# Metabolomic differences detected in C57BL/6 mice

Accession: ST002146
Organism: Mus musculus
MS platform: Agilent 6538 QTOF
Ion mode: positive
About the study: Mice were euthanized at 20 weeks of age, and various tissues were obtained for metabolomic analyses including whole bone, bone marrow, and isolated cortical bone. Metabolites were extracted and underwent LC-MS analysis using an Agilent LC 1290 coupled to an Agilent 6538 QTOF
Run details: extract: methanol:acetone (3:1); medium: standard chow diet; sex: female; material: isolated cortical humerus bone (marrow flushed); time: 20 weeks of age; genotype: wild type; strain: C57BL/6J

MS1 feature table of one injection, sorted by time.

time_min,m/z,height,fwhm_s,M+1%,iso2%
21.02,142.974,2.9e3,25,-,-
21.02,219.095,1.2e3,14,-,-
21.05,137.962,2.4e3,20,-,-
21.05,204.889,1.6e3,16,-,-
21.05,126.124,1.1e3,18,-,-
21.07,148.906,2.2e3,18,-,-
21.07,231.905,1.8e3,31,-,-
21.07,178.903,1.0e3,26,-,-
21.09,441.287,1.1e3,7,-,-
21.11,198.909,1.1e3,19,-,-
21.14,217.103,4.3e3,18,-,-
21.14,174.874,1.7e3,40,-,-
21.14,277.210,1.3e3,45,-,-
21.14,150.123,1.0e3,15,-,-
21.16,158.976,3.6e3,35,-,-
21.16,110.941,2.3e3,18,-,-
21.16,127.071,1.3e3,38,-,-
21.16,289.119,1.2e3,11,-,-
21.18,294.896,1.1e3,11,-,-
21.20,149.042,2.2e3,31,-,-
21.20,301.134,2.0e3,63,-,-
21.20,293.202,1.3e3,27,-,-
21.20,112.046,1.3e3,18,-,-
21.20,223.088,1.1e3,14,-,-
21.20,441.294,1.0e3,11,-,-
21.23,425.210,2.0e3,35,-,-
21.23,143.995,1.8e3,16,-,-
21.23,177.950,1.1e3,11,-,-
21.25,173.076,1.6e3,37,-,-
21.25,105.068,1.3e3,42,-,-
21.25,240.958,1.2e3,12,-,-
21.25,279.223,1.1e3,49,-,-
21.25,204.884,1.1e3,19,-,-
21.27,269.129,1.4e3,34,-,-
21.27,414.259,1.0e3,5,-,-
21.30,102.053,3.6e3,199,-,-
21.30,248.893,1.4e3,34,-,-
21.30,121.098,1.2e3,33,-,-
21.30,659.272,1.0e3,11,-,-
21.32,285.276,3.6e3,29,-,-
